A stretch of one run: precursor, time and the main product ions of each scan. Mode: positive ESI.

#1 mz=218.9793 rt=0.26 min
80.9325 | 31 / 82.9278 | 87 / 85.0097 | 29 / 90.9572 | 80 / 91.9588 | 12 / 104.0795 | 15 / 120.0645 | 14 / 144.0701 | 12 / 159.0164 | 29 / 160.0000 | 75 / 161.9945 | 12 / 162.0157 | 100 / 163.9954 | 24 / 173.9703 | 23 / 177.0246 | 18 / 184.9391 | 18 / 203.0051 | 16 / 217.0536 | 18

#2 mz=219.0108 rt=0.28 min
82.9389 | 100 / 85.0229 | 68 / 87.9689 | 13 / 90.9692 | 45 / 93.1022 | 11 / 95.0780 | 14 / 104.1002 | 12 / 141.0813 | 14 / 144.0909 | 12 / 149.0128 | 14 / 159.0394 | 33 / 160.0245 | 56 / 161.0079 | 25 / 162.0381 | 76 / 176.0600 | 14 / 177.0519 | 27 / 203.0292 | 37 / 219.0115 | 16

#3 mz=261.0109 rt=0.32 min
80.9474 | 100 / 82.9446 | 18 / 86.0940 | 1 / 114.0646 | 1 / 132.1034 | 1 / 135.0023 | 5 / 142.9384 | 1 / 143.0304 | 3 / 145.1044 | 2 / 147.1084 | 2 / 164.0342 | 1 / 164.9307 | 1 / 165.0107 | 2 / 203.0536 | 39 / 226.0434 | 1 / 238.1339 | 1

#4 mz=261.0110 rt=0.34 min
80.9475 | 100 / 82.9441 | 13 / 86.0966 | 2 / 104.9901 | 2 / 112.0790 | 2 / 135.0021 | 4 / 140.0307 | 3 / 143.0339 | 2 / 143.0560 | 2 / 147.0757 | 2 / 149.0202 | 3 / 200.0450 | 2 / 202.9332 | 2 / 203.0516 | 72 / 204.0561 | 3 / 216.1219 | 3 / 221.0650 | 3 / 243.1726 | 2

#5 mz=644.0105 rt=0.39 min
96.9195 | 6 / 134.1029 | 4 / 135.0005 | 3 / 164.9200 | 8 / 169.0559 | 4 / 176.0641 | 7 / 180.8934 | 5 / 191.0401 | 7 / 203.0519 | 28 / 204.0575 | 5 / 220.0443 | 4 / 226.0443 | 5 / 282.8370 | 7 / 343.0612 | 4 / 349.9480 | 4 / 393.8752 | 3 / 463.0255 | 4 / 644.0112 | 100

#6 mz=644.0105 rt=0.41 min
135.0043 | 6 / 156.9482 | 4 / 164.9212 | 4 / 169.0945 | 4 / 176.0689 | 9 / 203.0535 | 15 / 210.0519 | 5 / 223.0993 | 4 / 226.0466 | 11 / 234.9700 | 3 / 291.9904 | 5 / 326.9255 | 4 / 334.9592 | 4 / 344.9933 | 4 / 345.8631 | 5 / 447.4026 | 4 / 520.8659 | 4 / 644.0082 | 100

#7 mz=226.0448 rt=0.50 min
90.9751 | 9 / 114.0918 | 10 / 116.9992 | 8 / 120.0805 | 24 / 137.0578 | 3 / 143.9578 | 8 / 144.0028 | 9 / 161.9873 | 6 / 165.0944 | 5 / 165.9203 | 10 / 182.0567 | 20 / 204.0230 | 9 / 209.0884 | 11 / 226.0462 | 100

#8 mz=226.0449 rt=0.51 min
80.9478 | 11 / 86.0974 | 10 / 96.0065 | 12 / 100.9883 | 6 / 104.9972 | 13 / 110.0700 | 14 / 116.9954 | 9 / 128.9579 | 12 / 132.1015 | 16 / 142.0887 | 12 / 145.0491 | 13 / 164.9253 | 11 / 165.0581 | 8 / 166.0854 | 12 / 166.9137 | 15 / 196.1118 | 9 / 203.9258 | 6 / 226.0452 | 100

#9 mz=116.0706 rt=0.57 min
91.0546 | 6 / 94.0025 | 8 / 98.0570 | 6 / 98.0968 | 8 / 116.0685 | 100

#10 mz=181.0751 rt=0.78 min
84.9629 | 13 / 97.9684 | 43 / 113.9647 | 14 / 119.0512 | 15 / 123.0413 | 18 / 124.0493 | 16 / 128.9852 | 11 / 136.0736 | 45 / 139.9650 | 21 / 141.9588 | 100 / 144.9822 | 18 / 147.0511 | 12 / 157.9722 | 18 / 159.9673 | 90 / 163.0280 | 18 / 165.0546 | 21 / 175.9758 | 13 / 177.9780 | 19

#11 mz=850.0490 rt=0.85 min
189.0052 | 15 / 204.0554 | 24 / 210.0484 | 30 / 284.9705 | 13 / 317.9664 | 13 / 342.0549 | 13 / 365.9569 | 13 / 391.9830 | 17 / 411.0749 | 17 / 431.8681 | 13 / 431.9525 | 13 / 503.8145 | 14 / 571.9003 | 16 / 655.9885 | 19 / 704.0905 | 18 / 807.8229 | 24 / 808.0045 | 100 / 808.9957 | 14

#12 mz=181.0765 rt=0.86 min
83.0144 | 11 / 89.9434 | 15 / 93.0686 | 24 / 95.9745 | 19 / 97.9688 | 45 / 102.9530 | 11 / 119.0475 | 14 / 123.0458 | 19 / 124.0516 | 41 / 125.9627 | 11 / 131.9738 | 20 / 136.0765 | 39 / 141.9580 | 100 / 159.9693 | 93 / 162.0356 | 15 / 163.0340 | 12 / 165.0569 | 18 / 181.0726 | 60

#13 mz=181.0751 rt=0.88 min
96.9696 | 14 / 97.9687 | 73 / 98.9794 | 15 / 100.9159 | 18 / 100.9326 | 14 / 107.9492 | 14 / 113.9624 | 16 / 123.0433 | 31 / 124.0487 | 26 / 136.0752 | 52 / 138.0649 | 22 / 141.9575 | 67 / 148.0371 | 16 / 148.9763 | 23 / 159.9691 | 97 / 165.0513 | 36 / 177.9762 | 14 / 181.0753 | 100

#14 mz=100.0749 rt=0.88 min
88.0064 | 6 / 100.0761 | 100

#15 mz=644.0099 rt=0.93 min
192.9646 | 15 / 230.0211 | 20 / 281.0724 | 9 / 289.0620 | 13 / 301.0496 | 15 / 308.7713 | 13 / 317.2242 | 15 / 356.9370 | 19 / 424.9536 | 20 / 430.0129 | 11 / 431.1925 | 11 / 449.8036 | 16 / 467.1067 | 10 / 472.9591 | 13 / 474.9768 | 12 / 511.9119 | 17 / 523.9733 | 11 / 644.0119 | 100

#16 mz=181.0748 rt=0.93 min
97.9678 | 40 / 112.9579 | 9 / 113.9645 | 19 / 122.0585 | 21 / 129.9362 | 10 / 133.9249 | 17 / 133.9768 | 10 / 136.0744 | 40 / 137.0475 | 13 / 139.9674 | 14 / 141.9579 | 75 / 144.0494 | 13 / 154.1192 | 10 / 157.9725 | 25 / 159.8294 | 9 / 159.9691 | 37 / 164.0677 | 10 / 181.0716 | 100

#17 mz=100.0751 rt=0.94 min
83.0859 | 26 / 100.0760 | 100

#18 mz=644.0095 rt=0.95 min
115.0367 | 13 / 198.1174 | 11 / 227.0776 | 13 / 249.0610 | 19 / 288.7478 | 6 / 302.8906 | 8 / 348.8602 | 7 / 364.8136 | 6 / 376.9765 | 17 / 383.3986 | 10 / 393.0223 | 8 / 489.4783 | 13 / 497.1087 | 6 / 513.8610 | 7 / 527.9510 | 6 / 559.6421 | 8 / 606.8880 | 7 / 644.0043 | 100

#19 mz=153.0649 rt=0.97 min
102.9493 | 10 / 109.1007 | 8 / 110.0606 | 5 / 126.0516 | 8 / 128.9812 | 8 / 133.9294 | 14 / 135.9497 | 9 / 136.0394 | 7 / 153.0625 | 100

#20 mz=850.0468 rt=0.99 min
164.9594 | 8 / 167.9364 | 8 / 226.9955 | 9 / 227.0814 | 9 / 243.9541 | 14 / 292.9207 | 9 / 316.8542 | 10 / 324.9352 | 10 / 442.9696 | 11 / 452.9098 | 8 / 461.9891 | 8 / 556.6880 | 8 / 584.8929 | 8 / 594.1320 | 8 / 622.9916 | 10 / 807.9969 | 100 / 809.0057 | 15 / 850.0448 | 21

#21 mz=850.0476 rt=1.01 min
173.0410 | 12 / 196.9206 | 14 / 229.9066 | 16 / 244.9238 | 13 / 250.0685 | 12 / 297.9412 | 15 / 318.9208 | 14 / 319.9325 | 20 / 329.9856 | 12 / 431.9589 | 12 / 451.9669 | 12 / 463.0239 | 12 / 473.8355 | 14 / 605.7080 | 12 / 689.9253 | 14 / 807.9997 | 100 / 809.0107 | 56 / 850.0370 | 18

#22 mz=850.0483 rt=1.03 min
166.0888 | 11 / 200.9343 | 10 / 210.0528 | 10 / 225.9321 | 15 / 250.0675 | 12 / 253.0530 | 10 / 258.9763 | 11 / 292.9215 | 20 / 428.9830 | 10 / 460.9825 | 11 / 558.0085 | 11 / 608.1076 | 12 / 668.1660 | 12 / 675.9872 | 12 / 676.9876 | 10 / 808.0037 | 100 / 809.0185 | 45 / 810.0046 | 13

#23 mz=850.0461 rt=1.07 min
173.9931 | 12 / 216.9467 | 14 / 227.9285 | 20 / 245.9326 | 16 / 267.1266 | 15 / 291.0681 | 12 / 299.9259 | 16 / 320.9858 | 17 / 368.9253 | 13 / 375.0258 | 16 / 525.0541 | 12 / 648.4644 | 13 / 681.0628 | 13 / 712.0409 | 13 / 733.9974 | 13 / 807.9969 | 100 / 808.9990 | 12 / 850.0410 | 16

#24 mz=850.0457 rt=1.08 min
203.0559 | 20 / 204.0604 | 12 / 245.9331 | 12 / 248.1892 | 15 / 306.0906 | 13 / 313.0747 | 13 / 361.9442 | 13 / 498.9925 | 11 / 500.9412 | 14 / 506.0358 | 14 / 543.9803 | 15 / 546.8729 | 13 / 647.0309 | 16 / 655.3289 | 29 / 675.9828 | 12 / 693.9738 | 13 / 808.0016 | 100 / 809.0026 | 29

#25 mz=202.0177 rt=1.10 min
85.1003 | 17 / 97.9702 | 23 / 98.9743 | 17 / 113.9629 | 39 / 115.0516 | 17 / 118.0670 | 19 / 118.9439 | 21 / 122.0799 | 18 / 136.9495 | 20 / 141.9556 | 34 / 146.0612 | 46 / 158.0072 | 20 / 159.0941 | 21 / 159.9692 | 100 / 178.9634 | 17 / 184.9736 | 28 / 188.0689 | 42 / 198.9031 | 18

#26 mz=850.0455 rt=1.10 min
130.0681 | 13 / 166.0816 | 12 / 210.9000 | 16 / 212.9102 | 13 / 230.9165 | 26 / 249.0636 | 13 / 250.9172 | 18 / 276.9672 | 13 / 279.9811 | 18 / 307.0044 | 17 / 347.9837 | 15 / 498.0242 | 13 / 634.0095 | 13 / 675.9808 | 21 / 807.9973 | 100 / 808.0791 | 16 / 809.0275 | 16 / 850.0394 | 26

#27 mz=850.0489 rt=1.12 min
105.0855 | 15 / 221.1198 | 18 / 239.9403 | 17 / 249.0662 | 17 / 300.0166 | 14 / 317.8860 | 15 / 335.9473 | 15 / 337.9435 | 16 / 340.9514 | 22 / 350.1172 | 19 / 518.0047 | 14 / 577.8992 | 21 / 665.5045 | 16 / 675.9864 | 21 / 695.9560 | 14 / 808.0051 | 100 / 809.0081 | 24 / 810.0085 | 22

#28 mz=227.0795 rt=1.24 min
84.9615 | 8 / 116.9442 | 6 / 120.0274 | 6 / 120.0815 | 43 / 137.9528 | 6 / 144.9572 | 6 / 148.9714 | 6 / 149.0542 | 11 / 153.9251 | 6 / 163.0828 | 6 / 163.9650 | 8 / 166.0855 | 100 / 171.1184 | 6 / 176.0214 | 6 / 177.9711 | 8 / 191.1206 | 8 / 208.9628 | 7 / 221.0137 | 6

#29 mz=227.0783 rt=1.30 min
113.9632 | 12 / 120.0798 | 71 / 121.0845 | 13 / 140.9911 | 12 / 145.9286 | 8 / 148.0272 | 17 / 149.0401 | 12 / 154.9510 | 15 / 161.9787 | 12 / 163.9567 | 15 / 166.0856 | 100 / 167.1495 | 12 / 181.0411 | 10 / 188.9674 | 13 / 210.0721 | 17 / 211.0463 | 13 / 217.0348 | 13

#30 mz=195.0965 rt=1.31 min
84.9590 | 100 / 88.9503 | 32 / 99.0068 | 38 / 101.9941 | 28 / 121.0303 | 59 / 124.9564 | 26 / 130.9633 | 31 / 131.0034 | 29 / 134.9611 | 27 / 135.0395 | 33 / 139.0719 | 47 / 146.9999 | 28 / 148.9752 | 71 / 152.0425 | 42 / 154.0659 | 33 / 154.9793 | 35 / 170.9639 | 51 / 192.9780 | 35

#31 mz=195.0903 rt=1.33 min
78.9965 | 13 / 84.9568 | 12 / 97.0248 | 16 / 102.9727 | 13 / 103.9865 | 12 / 116.9814 | 7 / 138.0664 | 8 / 142.9798 | 15 / 149.0088 | 15 / 150.9708 | 13 / 159.9452 | 10 / 161.1005 | 13 / 170.9495 | 10 / 177.0066 | 9 / 187.0202 | 15 / 192.9775 | 15 / 195.0883 | 100

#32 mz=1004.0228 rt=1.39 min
83.0225 | 19 / 175.0314 | 7 / 249.0573 | 6 / 277.8611 | 7 / 524.9447 | 9 / 568.9208 | 6 / 681.8181 | 7 / 768.8508 | 5 / 781.9897 | 6 / 818.7585 | 5 / 943.9918 | 100 / 944.6105 | 5 / 944.7879 | 7 / 944.9058 | 5 / 945.0071 | 20 / 945.0618 | 16 / 946.0539 | 7 / 949.3597 | 5

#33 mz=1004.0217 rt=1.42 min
83.0226 | 7 / 84.0807 | 13 / 208.9950 | 7 / 215.0768 | 7 / 257.9743 | 7 / 302.8192 | 6 / 528.2657 | 8 / 682.7524 | 8 / 686.2896 | 6 / 724.8961 | 9 / 726.8831 | 7 / 743.4817 | 6 / 786.9437 | 6 / 840.4865 | 7 / 921.9877 | 8 / 943.9961 | 100 / 945.0035 | 22 / 946.0071 | 10

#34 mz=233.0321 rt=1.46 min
84.9589 | 100 / 85.0291 | 12 / 91.0394 | 13 / 98.9797 | 13 / 108.9111 | 12 / 113.1349 | 13 / 125.9855 | 44 / 143.9985 | 19 / 145.0162 | 18 / 163.0108 | 12 / 165.0039 | 11 / 173.0703 | 11 / 181.0387 | 34 / 187.9938 | 11 / 193.0053 | 24 / 204.0519 | 11 / 207.0206 | 11 / 208.9734 | 13

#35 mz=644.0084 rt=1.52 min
169.0507 | 15 / 266.9887 | 21 / 289.2127 | 13 / 296.8945 | 10 / 344.0274 | 17 / 380.9498 | 13 / 392.1592 | 19 / 436.9814 | 13 / 444.0041 | 10 / 467.9863 | 11 / 474.4849 | 13 / 484.9604 | 15 / 491.7585 | 13 / 509.8752 | 13 / 518.3283 | 12 / 526.0984 | 15 / 542.9471 | 12 / 644.0031 | 100

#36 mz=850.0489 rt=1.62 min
130.0620 | 12 / 152.9925 | 12 / 227.9244 | 12 / 232.9266 | 16 / 311.9965 | 11 / 320.9181 | 18 / 430.9296 | 12 / 461.8671 | 15 / 563.9652 | 26 / 636.9907 | 11 / 675.9643 | 13 / 676.0027 | 23 / 730.0254 | 12 / 759.3260 | 16 / 807.2995 | 11 / 807.8394 | 12 / 807.9999 | 100 / 809.0011 | 20

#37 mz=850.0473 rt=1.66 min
80.9420 | 11 / 184.0390 | 11 / 203.0536 | 14 / 245.9344 | 12 / 249.0715 | 11 / 257.9758 | 12 / 283.0632 | 10 / 302.9162 | 16 / 341.9455 | 13 / 370.9666 | 11 / 416.9175 | 14 / 468.9561 | 10 / 514.9697 | 20 / 563.9645 | 10 / 601.0248 | 18 / 677.9268 | 10 / 807.9934 | 100 / 808.9909 | 32

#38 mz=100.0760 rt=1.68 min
80.9932 | 5 / 100.0745 | 100

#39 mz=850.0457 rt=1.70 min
227.9247 | 15 / 236.9708 | 11 / 248.9161 | 11 / 254.9476 | 10 / 319.9339 | 15 / 325.7362 | 10 / 429.9496 | 12 / 569.8992 | 10 / 615.9121 | 11 / 643.0374 | 14 / 645.4498 | 13 / 674.1868 | 12 / 675.9721 | 17 / 692.3656 | 13 / 807.9510 | 20 / 808.0035 | 100 / 808.9890 | 16 / 810.0145 | 11

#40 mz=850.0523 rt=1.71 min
187.9424 | 16 / 194.9482 | 13 / 221.9477 | 19 / 235.0853 | 14 / 246.9260 | 18 / 375.0121 | 22 / 406.8496 | 15 / 411.9456 | 13 / 427.1555 | 17 / 456.9268 | 14 / 507.1638 | 15 / 543.9620 | 19 / 562.5141 | 13 / 612.9310 | 18 / 676.9890 | 16 / 693.9947 | 15 / 808.0007 | 100 / 808.9977 | 26

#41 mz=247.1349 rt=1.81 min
84.9566 | 23 / 85.0261 | 17 / 86.0969 | 11 / 118.0661 | 29 / 131.9526 | 14 / 132.1034 | 13 / 141.9579 | 11 / 146.0614 | 40 / 146.9952 | 12 / 181.0379 | 20 / 182.0170 | 17 / 188.0683 | 99 / 201.0039 | 11 / 201.1237 | 100 / 202.1284 | 14 / 205.8985 | 13 / 219.0190 | 13 / 231.0649 | 12

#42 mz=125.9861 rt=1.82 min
82.0429 | 7 / 84.0473 | 8 / 84.9588 | 100 / 96.0103 | 13 / 103.8661 | 4 / 107.0591 | 8 / 110.9738 | 11 / 122.0341 | 13

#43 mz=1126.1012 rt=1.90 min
133.0837 | 5 / 144.0804 | 16 / 146.0602 | 20 / 170.0607 | 6 / 188.0697 | 100 / 189.0102 | 4 / 189.0734 | 10 / 203.0473 | 6 / 205.0967 | 99 / 206.1020 | 36 / 227.0836 | 6 / 249.0574 | 5 / 342.9185 | 4 / 561.9221 | 5 / 789.9955 | 5 / 922.0054 | 36 / 923.0342 | 6 / 943.9870 | 9

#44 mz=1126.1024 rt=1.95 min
118.0661 | 6 / 142.0658 | 4 / 146.0616 | 13 / 147.0625 | 2 / 159.0902 | 7 / 188.0701 | 70 / 189.0723 | 8 / 205.0971 | 100 / 206.0999 | 8 / 227.0761 | 3 / 598.0380 | 2 / 633.0901 | 2 / 677.9964 | 3 / 789.9907 | 4 / 922.0128 | 35 / 923.0146 | 6 / 923.9960 | 3 / 943.9841 | 6

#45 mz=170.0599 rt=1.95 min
84.9564 | 7 / 102.9672 | 9 / 109.0682 | 9 / 110.9744 | 6 / 115.0506 | 16 / 123.0183 | 5 / 129.9869 | 8 / 142.0624 | 15 / 146.0200 | 9 / 146.0378 | 6 / 170.0622 | 100

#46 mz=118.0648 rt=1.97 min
91.0548 | 9 / 118.0654 | 100

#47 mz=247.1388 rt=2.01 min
85.0263 | 41 / 88.0416 | 10 / 117.0558 | 10 / 118.0623 | 14 / 128.9877 | 12 / 132.1027 | 19 / 143.0658 | 10 / 144.0803 | 20 / 146.0597 | 77 / 147.0641 | 19 / 170.0592 | 27 / 187.0985 | 10 / 188.0693 | 100 / 189.0733 | 28 / 201.1248 | 36 / 213.0777 | 10 / 222.9976 | 9 / 247.1367 | 38

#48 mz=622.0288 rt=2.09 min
164.9565 | 4 / 188.0705 | 6 / 205.0942 | 4 / 212.9147 | 7 / 227.0765 | 5 / 228.9122 | 4 / 229.9210 | 4 / 242.9325 | 4 / 287.9440 | 6 / 290.9255 | 5 / 309.9431 | 5 / 331.9532 | 5 / 393.9721 | 5 / 475.9927 | 5 / 477.9739 | 5 / 540.0021 | 14 / 558.0238 | 5 / 622.0280 | 100

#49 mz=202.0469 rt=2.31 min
95.0490 | 42 / 95.0836 | 42 / 118.0678 | 42 / 118.9409 | 82 / 128.9413 | 38 / 129.0027 | 38 / 141.9556 | 25 / 144.0790 | 24 / 144.9832 | 26 / 154.9449 | 39 / 159.0932 | 44 / 159.9685 | 100 / 160.0454 | 33 / 161.9368 | 28 / 166.9642 | 39 / 183.1056 | 32 / 189.1208 | 41 / 197.0299 | 31

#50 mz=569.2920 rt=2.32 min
155.0804 | 11 / 195.1147 | 13 / 195.9543 | 15 / 196.0992 | 17 / 214.9957 | 12 / 241.1152 | 22 / 294.9385 | 12 / 380.1840 | 11 / 383.0841 | 12 / 387.0336 | 13 / 395.0071 | 19 / 412.2099 | 16 / 440.2142 | 44 / 474.3358 | 12 / 482.1451 | 14 / 530.9019 | 14 / 538.0130 | 11 / 569.2887 | 100

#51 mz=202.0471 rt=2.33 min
95.0860 | 19 / 105.0323 | 19 / 114.9816 | 16 / 117.0654 | 15 / 119.0502 | 15 / 123.1201 | 18 / 132.9672 | 18 / 136.9507 | 21 / 139.0761 | 29 / 141.9623 | 18 / 145.0695 | 15 / 159.9703 | 56 / 161.9702 | 18 / 165.0046 | 20 / 169.0274 | 18 / 174.0121 | 22 / 185.9900 | 43 / 202.0488 | 100

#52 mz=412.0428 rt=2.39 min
102.0549 | 11 / 119.0361 | 13 / 136.0609 | 100 / 162.0420 | 30 / 163.0491 | 11 / 167.0800 | 15 / 195.0878 | 10 / 203.0482 | 14 / 225.0279 | 12 / 231.1540 | 10 / 232.9874 | 51 / 250.9460 | 11 / 250.9944 | 12 / 281.0961 | 57 / 325.0653 | 13 / 350.1268 | 13 / 397.0964 | 12 / 400.9796 | 12

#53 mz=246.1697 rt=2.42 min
85.0280 | 50 / 86.0318 | 6 / 86.0987 | 4 / 130.0482 | 3 / 144.0832 | 3 / 144.1000 | 3 / 146.0587 | 7 / 153.0619 | 3 / 171.0140 | 3 / 185.0244 | 3 / 187.0973 | 31 / 188.0712 | 4 / 188.0999 | 11 / 197.0016 | 4 / 200.0395 | 3 / 219.0107 | 3 / 227.1773 | 3 / 246.1711 | 100

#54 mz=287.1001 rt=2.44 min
121.0990 | 9 / 163.0010 | 10 / 171.0867 | 9 / 180.0382 | 9 / 184.0701 | 11 / 210.8870 | 9 / 211.0863 | 9 / 217.0362 | 15 / 222.1540 | 11 / 227.1652 | 9 / 241.0167 | 14 / 266.0106 | 9 / 270.0764 | 9 / 271.0579 | 11 / 281.0109 | 12 / 282.0052 | 9 / 282.9933 | 9 / 287.1005 | 100

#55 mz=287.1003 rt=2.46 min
124.0177 | 14 / 131.0033 | 11 / 135.0785 | 15 / 143.0031 | 12 / 147.9822 | 21 / 152.0289 | 17 / 155.0788 | 11 / 158.9886 | 11 / 168.0278 | 20 / 169.0525 | 13 / 172.9481 | 12 / 192.1806 | 12 / 199.0204 | 21 / 215.0098 | 11 / 226.9665 | 17 / 254.0279 | 16 / 285.1209 | 16 / 287.0974 | 100

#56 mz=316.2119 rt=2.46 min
102.0901 | 100 / 123.1175 | 32 / 133.0847 | 11 / 149.0015 | 11 / 163.0137 | 9 / 171.0984 | 68 / 195.0851 | 9 / 205.0677 | 9 / 209.0024 | 10 / 211.0915 | 13 / 227.0179 | 9 / 241.1134 | 12 / 257.1072 | 10 / 269.0078 | 9 / 282.0278 | 10 / 284.0017 | 10 / 297.1585 | 17 / 316.2136 | 85

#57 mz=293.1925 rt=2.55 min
84.0794 | 24 / 97.1007 | 24 / 99.0431 | 26 / 102.0929 | 35 / 123.1115 | 67 / 129.1158 | 26 / 145.0549 | 41 / 176.0336 | 19 / 184.1299 | 23 / 184.1679 | 20 / 185.1770 | 19 / 193.1372 | 100 / 202.1081 | 58 / 203.1023 | 22 / 206.1439 | 37 / 225.0482 | 30 / 233.0726 | 65 / 263.2354 | 21

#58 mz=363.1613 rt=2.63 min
83.0243 | 7 / 112.9950 | 8 / 145.0178 | 7 / 158.0118 | 6 / 160.1344 | 7 / 181.0213 | 6 / 199.0282 | 13 / 210.0283 | 6 / 232.9853 | 6 / 234.0255 | 6 / 243.0468 | 6 / 301.0691 | 9 / 301.9724 | 10 / 302.0410 | 8 / 302.0728 | 8 / 306.0542 | 5 / 330.1325 | 6 / 363.1649 | 100

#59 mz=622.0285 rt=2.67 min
210.9190 | 2 / 212.9172 | 2 / 227.9245 | 2 / 245.9335 | 3 / 246.9195 | 2 / 247.9302 | 2 / 267.9375 | 3 / 287.9461 | 3 / 288.9282 | 2 / 294.9560 | 2 / 329.9601 | 2 / 331.9514 | 4 / 332.9367 | 2 / 393.9717 | 4 / 477.9774 | 4 / 540.0062 | 10 / 558.0164 | 6 / 622.0302 | 100

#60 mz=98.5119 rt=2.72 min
80.9806 | 9 / 87.0035 | 100 / 90.9460 | 5 / 95.0016 | 8 / 96.0086 | 37

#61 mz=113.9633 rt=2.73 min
83.0627 | 14 / 87.0407 | 4 / 88.0249 | 17 / 90.9469 | 30 / 112.0266 | 19 / 113.9624 | 100

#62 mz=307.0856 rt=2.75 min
96.0654 | 5 / 118.0881 | 5 / 120.0433 | 11 / 123.0798 | 6 / 124.0858 | 22 / 130.0734 | 9 / 136.0378 | 9 / 148.0521 | 12 / 150.0977 | 5 / 186.0328 | 21 / 189.0024 | 4 / 196.0863 | 5 / 206.8375 | 7 / 213.1147 | 7 / 241.1049 | 8 / 246.0800 | 5 / 253.0258 | 5 / 307.0874 | 100

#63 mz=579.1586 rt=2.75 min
147.0625 | 10 / 184.9456 | 11 / 186.0939 | 10 / 203.0694 | 11 / 211.0633 | 11 / 256.9321 | 10 / 263.8715 | 10 / 301.0718 | 100 / 302.0782 | 16 / 342.1684 | 12 / 359.0551 | 12 / 366.9957 | 10 / 380.8856 | 10 / 399.9465 | 12 / 402.9628 | 10 / 475.2347 | 10 / 488.9037 | 13 / 577.3846 | 13

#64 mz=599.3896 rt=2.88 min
102.0925 | 23 / 103.0959 | 11 / 123.1169 | 11 / 159.0736 | 10 / 171.0311 | 10 / 202.1072 | 13 / 216.1187 | 15 / 290.0074 | 10 / 331.1505 | 11 / 333.9921 | 10 / 336.9169 | 10 / 385.2809 | 18 / 409.0701 | 11 / 413.9943 | 11 / 447.1068 | 14 / 526.9249 | 10 / 537.1513 | 13 / 599.3907 | 100

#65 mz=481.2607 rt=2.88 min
80.9490 | 6 / 86.0973 | 7 / 112.9901 | 6 / 183.1483 | 6 / 184.0702 | 5 / 204.1131 | 5 / 261.0853 | 5 / 264.0860 | 5 / 264.1033 | 5 / 271.1167 | 12 / 296.0612 | 5 / 356.1653 | 5 / 365.2172 | 5 / 409.4767 | 5 / 441.9244 | 5 / 447.9099 | 5 / 461.0776 | 5 / 481.2622 | 100

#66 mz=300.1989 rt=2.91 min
81.0691 | 11 / 102.0906 | 64 / 123.1210 | 28 / 124.1200 | 11 / 125.0660 | 10 / 145.0488 | 17 / 159.0683 | 11 / 165.9889 | 11 / 176.0083 | 10 / 176.0930 | 17 / 193.1380 | 100 / 202.1071 | 40 / 205.0510 | 11 / 215.9236 | 11 / 216.1331 | 16 / 289.0676 | 11 / 298.1864 | 10 / 300.2008 | 84

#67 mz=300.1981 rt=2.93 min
85.0301 | 18 / 102.0898 | 35 / 123.1155 | 35 / 189.0986 | 17 / 193.1375 | 56 / 202.1113 | 39 / 215.0274 | 19 / 215.0444 | 15 / 216.1235 | 67 / 221.1065 | 17 / 231.0186 | 22 / 234.1736 | 22 / 249.0623 | 16 / 255.1445 | 19 / 275.2510 | 16 / 284.1350 | 15 / 284.2631 | 20 / 300.1992 | 100

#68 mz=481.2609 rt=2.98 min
84.0818 | 11 / 188.8258 | 11 / 219.0145 | 14 / 227.0358 | 12 / 265.0499 | 12 / 269.1301 | 12 / 285.1480 | 10 / 292.1454 | 11 / 300.3058 | 12 / 334.8402 | 10 / 334.8948 | 10 / 354.9702 | 17 / 373.0540 | 11 / 403.1323 | 10 / 410.0120 | 11 / 423.2622 | 11 / 461.2931 | 10 / 481.2568 | 100

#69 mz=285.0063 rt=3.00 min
117.0563 | 19 / 143.0733 | 16 / 145.0513 | 4 / 146.0563 | 4 / 158.0819 | 7 / 202.1047 | 4 / 220.9873 | 4 / 223.9694 | 16 / 224.9737 | 8 / 225.9688 | 53 / 226.9755 | 6 / 238.9978 | 5 / 265.9814 | 23 / 266.9827 | 9 / 267.9794 | 100 / 268.9821 | 12 / 282.9999 | 4 / 285.0077 | 10

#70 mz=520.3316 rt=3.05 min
89.0583 | 41 / 131.0759 | 34 / 133.0852 | 39 / 165.0787 | 34 / 177.1175 | 27 / 209.0132 | 29 / 265.1638 | 39 / 277.1094 | 29 / 286.9767 | 27 / 360.0167 | 32 / 389.1641 | 25 / 401.1422 | 26 / 407.9204 | 29 / 423.0340 | 27 / 498.4980 | 61 / 503.3115 | 100 / 505.3098 | 27 / 507.4985 | 81

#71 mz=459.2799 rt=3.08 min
89.0605 | 26 / 133.0850 | 100 / 170.0583 | 11 / 176.0370 | 12 / 177.1130 | 67 / 178.1136 | 11 / 234.0432 | 12 / 253.1309 | 16 / 279.0021 | 11 / 282.0880 | 11 / 371.2232 | 19 / 378.9468 | 12 / 415.0655 | 13 / 415.2721 | 16 / 429.1537 | 11 / 441.7577 | 14 / 441.7968 | 19 / 459.2848 | 95

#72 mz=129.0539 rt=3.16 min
79.0480 | 12 / 83.0470 | 15 / 84.0796 | 10 / 84.9609 | 11 / 95.0874 | 10 / 101.0573 | 100 / 127.0326 | 11 / 129.0524 | 58

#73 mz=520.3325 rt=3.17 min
89.0602 | 89 / 162.9798 | 18 / 177.0788 | 19 / 177.1114 | 16 / 221.1371 | 21 / 236.9888 | 18 / 249.9671 | 16 / 256.0041 | 18 / 285.0875 | 17 / 305.0171 | 25 / 310.1072 | 19 / 345.0099 | 18 / 353.2197 | 19 / 498.4953 | 23 / 503.3114 | 100 / 504.3114 | 38 / 510.1525 | 16 / 520.3272 | 53

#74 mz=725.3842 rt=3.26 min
158.1102 | 9 / 159.0878 | 10 / 167.0919 | 9 / 173.1280 | 13 / 178.0832 | 11 / 195.0955 | 10 / 206.1008 | 8 / 225.1674 | 14 / 239.1136 | 13 / 395.2263 | 8 / 416.2160 | 13 / 480.2954 | 11 / 480.7460 | 10 / 545.7946 | 8 / 586.9774 | 10 / 601.1954 | 9 / 645.3593 | 12 / 725.3856 | 100

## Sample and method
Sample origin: Homo sapiens
MS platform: maXis 4G
Preparation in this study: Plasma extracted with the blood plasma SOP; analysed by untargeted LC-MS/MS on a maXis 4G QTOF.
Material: blood plasma
Clinical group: healthy
Dataset: Nobel twin study blood plasma
